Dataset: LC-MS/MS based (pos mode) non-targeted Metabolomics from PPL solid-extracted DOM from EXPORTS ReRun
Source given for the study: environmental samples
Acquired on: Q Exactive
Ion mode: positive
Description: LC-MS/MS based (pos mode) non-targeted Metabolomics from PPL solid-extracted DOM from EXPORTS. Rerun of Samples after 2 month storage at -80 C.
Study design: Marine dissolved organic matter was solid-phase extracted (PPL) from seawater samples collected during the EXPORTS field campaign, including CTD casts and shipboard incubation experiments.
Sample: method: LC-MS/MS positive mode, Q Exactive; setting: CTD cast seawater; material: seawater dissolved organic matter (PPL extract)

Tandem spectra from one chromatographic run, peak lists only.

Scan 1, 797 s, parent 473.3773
57.0706 47
74.0970 1000
80.9483 95
208.9689 30
216.9451 136
216.9721 139
222.0201 29
246.1037 29
303.3331 66
330.9548 29
335.1450 30
357.1472 145
364.1354 34

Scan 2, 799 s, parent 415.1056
80.9485 301
82.9452 72
90.9766 71
218.0280 287
228.2509 51
303.3310 74
357.1471 1000
389.4016 46

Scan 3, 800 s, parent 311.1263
53.0381 60
142.9385 1000
286.3477 59
303.3208 169
311.1261 404

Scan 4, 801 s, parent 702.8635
90.9771 600
107.0083 24
129.9879 42
158.9641 515
226.9514 1000
362.9272 65
371.1633 103
616.9289 31

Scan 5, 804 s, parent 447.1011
66.0748 40
90.9770 93
142.9387 442
217.8653 320
285.2460 47
303.3153 69
303.3518 60
311.1263 1000

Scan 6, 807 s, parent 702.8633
54.0217 36
57.0725 28
90.9771 670
129.9878 56
158.9640 642
226.9513 1000
226.9769 41
268.2993 32
357.1476 37
362.9239 66
371.1613 116
388.3142 34
443.0815 39

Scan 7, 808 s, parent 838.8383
90.9770 374
118.9095 50
137.9864 51
158.9640 427
226.9515 1000
362.9274 142

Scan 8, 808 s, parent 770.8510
75.0938 38
90.9771 679
94.8844 39
101.0888 40
158.9642 583
217.0576 419
226.9277 74
226.9516 1000
260.8637 52
303.3228 99
362.9259 72
371.1631 178

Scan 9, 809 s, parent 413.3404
57.0706 53
74.0970 1000
80.9484 127
82.9454 96
90.9771 85
216.9230 23
218.0791 119
303.3231 34
372.1647 111

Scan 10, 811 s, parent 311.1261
142.9386 1000
303.3389 29
311.1261 448

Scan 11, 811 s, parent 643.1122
90.9770 151
252.1941 47
317.9159 46
371.1624 1000
439.1487 137

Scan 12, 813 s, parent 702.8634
74.0970 31
86.9339 28
89.0602 37
90.9772 773
132.0912 34
158.9641 643
163.8820 29
226.9275 63
226.9514 1000
362.9260 73
371.1622 127

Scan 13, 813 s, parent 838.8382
90.9770 433
158.9639 411
183.0839 61
218.8964 219
226.9511 1000
259.1692 42
294.9388 54
312.6965 48
362.9252 140
371.1608 65
546.6810 49
591.8239 48
790.7737 47

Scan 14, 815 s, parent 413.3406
57.0706 63
57.9272 22
74.0970 1000
80.9484 127
82.9453 113
90.9770 100
216.9225 30
218.9198 26
303.3239 33
372.1659 135

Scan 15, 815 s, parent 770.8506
90.9772 632
94.0609 40
99.1133 43
158.9639 504
226.9275 74
226.9515 1000
226.9770 54
294.9391 51
303.3373 53
362.9276 94
371.1616 131
540.7736 40
542.4926 40
738.5810 39

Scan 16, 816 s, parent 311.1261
142.9386 1000
218.0053 113
311.1259 507

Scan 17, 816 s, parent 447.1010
59.0727 49
90.9768 75
107.9052 47
113.8678 47
142.9386 342
196.1398 48
217.2504 402
303.3217 66
311.1260 1000
443.7287 58

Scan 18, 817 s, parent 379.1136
84.9263 39
142.9386 550
175.9907 43
236.0208 40
263.2325 49
298.8463 48
311.0866 78
311.1260 1000
352.1527 56

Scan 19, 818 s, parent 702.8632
90.9771 728
141.8793 26
158.9641 572
180.9494 29
220.8297 89
226.9514 1000
294.9373 26
362.9254 44
371.1639 116
504.7869 30
566.3998 25

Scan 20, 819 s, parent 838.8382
90.9771 455
158.9639 537
197.8286 52
226.9512 1000
240.8247 55
284.7986 55
294.9379 72
303.3311 48
362.9260 157
371.1638 92
474.2184 50
538.2873 46

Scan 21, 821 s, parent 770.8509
90.9771 627
158.9641 577
226.9513 1000
226.9768 42
227.8332 40
233.0783 37
362.9255 101
371.1633 186
373.1633 39
425.7198 38

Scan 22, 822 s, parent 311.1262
81.0122 23
86.0730 23
103.0501 25
142.9385 1000
184.8875 33
217.0574 249
245.3097 25
303.3095 36
303.3422 44
311.1255 430

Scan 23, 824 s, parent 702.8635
56.9593 23
89.0597 31
89.9282 28
90.9771 702
158.9640 585
191.2101 25
226.9514 1000
226.9768 44
303.3417 28
355.1529 32
362.9239 36
371.1647 119
471.8710 26
595.1352 28

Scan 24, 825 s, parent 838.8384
76.0906 42
81.0187 48
86.0319 42
90.9771 453
153.1337 45
158.9640 444
226.9514 1000
294.9382 80
295.8042 48
362.9246 173
371.1638 62
430.9140 61
554.2645 50
674.8785 49

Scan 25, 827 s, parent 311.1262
142.9387 1000
161.1139 35
184.8892 43
217.8204 221
303.3152 50
311.1259 365

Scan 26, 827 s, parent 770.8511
74.0970 36
90.9771 631
141.9449 38
158.9640 512
165.1708 43
217.0424 98
217.0685 258
226.9514 1000
303.3494 56
362.9236 94
371.1611 152
700.3889 39

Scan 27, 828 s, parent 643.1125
60.9750 30
74.0967 40
90.9768 111
93.1128 33
158.9645 28
205.8246 26
371.1627 1000
439.1465 108
445.1068 29
482.3064 32
550.0356 30
631.6113 30

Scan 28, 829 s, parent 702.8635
90.9771 661
156.1752 39
158.9640 530
226.9513 1000
226.9772 44
232.2136 22
252.9504 24
294.9394 35
303.3209 50
303.3531 25
362.9282 42
371.1615 123

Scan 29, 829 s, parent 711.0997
50.0524 42
90.9771 77
303.3288 87
371.1626 1000
439.1515 292

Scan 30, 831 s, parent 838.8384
90.9771 578
158.9640 479
226.9277 35
226.9515 1000
250.9151 44
294.9395 58
362.9246 163
371.1624 78
374.9911 49
423.6892 43
485.8768 51

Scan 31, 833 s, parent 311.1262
69.9382 45
142.9386 1000
184.8894 116
218.2049 340
303.3405 94
311.1257 457

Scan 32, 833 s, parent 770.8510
90.9771 569
104.9432 32
158.9640 602
216.2577 35
222.1066 74
226.9513 1000
273.7161 36
294.9390 41
362.9253 108
371.1602 211
579.4852 36

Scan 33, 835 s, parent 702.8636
71.9712 24
82.9321 24
90.9771 822
153.2011 29
156.1750 46
158.9642 535
217.8063 164
226.9515 1000
294.9399 40
303.3329 44
362.9247 65
371.1613 107
497.6870 23

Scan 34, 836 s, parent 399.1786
66.0676 22
71.0830 20
80.9484 38
90.9770 26
99.1029 20
142.9384 302
223.0811 47
319.2216 26
327.1009 19
358.1520 56
399.1791 1000

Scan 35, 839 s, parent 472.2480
53.9952 34
74.0971 64
218.1523 203
303.3233 59
385.1891 51
403.2003 1000
408.2038 47
426.2150 247

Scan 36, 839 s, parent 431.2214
201.0472 40
303.3228 54
367.9195 34
383.1742 51
403.2000 1000
426.2167 167

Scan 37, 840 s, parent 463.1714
91.0547 83
105.0703 48
223.1741 75
369.0807 47
377.0868 107
379.1026 75
395.0999 187
397.1131 444
399.1291 193
417.1393 1000
422.1471 58
435.1501 500
440.1560 301
458.1645 61

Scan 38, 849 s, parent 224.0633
96.9381 86
102.9483 117
132.9583 132
137.9644 129
153.9592 205
155.9749 1000
156.9826 230
159.9458 177
164.0815 152
174.9926 124
177.9564 811
200.9723 634
208.0335 76
224.0639 129

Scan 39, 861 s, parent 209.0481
57.0705 175
69.0458 97
111.0663 103
125.0824 436
191.0019 145
193.0178 105
194.9951 141
203.8827 197
203.9386 140
207.0334 343
209.0472 1000

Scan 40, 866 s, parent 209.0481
57.0705 109
67.9355 172
82.0528 130
91.0579 110
111.0669 128
125.0826 262
155.9761 105
194.9967 148
203.8819 155
203.9385 299
207.0333 276
209.0476 1000

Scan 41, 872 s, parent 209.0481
67.9355 111
89.0817 81
91.0581 93
125.0820 168
149.0448 92
155.9745 194
185.9282 123
192.9806 110
193.0168 134
194.9963 135
203.9381 382
207.0324 160
209.0475 1000

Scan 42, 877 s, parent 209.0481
57.0706 229
67.9355 183
91.0577 204
96.0510 122
117.9596 182
125.0819 285
155.9755 293
185.9272 189
193.0175 187
194.9967 149
203.8811 190
203.9382 381
207.0332 244
209.0475 1000

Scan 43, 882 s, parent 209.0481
117.9596 279
135.9703 225
155.9739 352
169.0352 130
194.9948 167
203.8808 333
203.9378 463
207.0327 345
209.0471 1000

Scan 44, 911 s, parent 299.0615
158.2057 163
268.9980 320
285.0273 907
299.0622 1000

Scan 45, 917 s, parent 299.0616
73.0474 390
77.1013 166
91.0578 329
131.1719 179
219.8515 740
227.0405 254
285.0266 1000
299.0617 789

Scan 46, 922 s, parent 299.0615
73.0474 351
91.0578 201
223.7742 386
268.9980 187
285.0282 796
299.0625 1000

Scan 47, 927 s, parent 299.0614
56.9510 178
70.0846 185
91.0579 417
205.8117 202
219.8472 732
227.0400 224
268.9959 396
285.0282 899
299.0612 1000

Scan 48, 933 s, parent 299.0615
73.0475 328
219.8583 712
268.9959 436
285.0294 1000
299.0613 869

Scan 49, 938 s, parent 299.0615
61.9804 168
75.0896 176
91.0576 222
224.7444 367
268.9977 447
285.0270 1000
299.0627 854

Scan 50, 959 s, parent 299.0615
60.0273 142
67.0938 143
181.8259 127
194.1186 115
217.9799 688
218.0056 335
268.9965 183
285.0286 1000
299.0609 696

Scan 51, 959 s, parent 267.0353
73.0475 1000
91.0579 999
145.1912 148
175.9243 116
182.9232 110
229.0020 440
252.9841 358
265.0212 289
267.0330 238
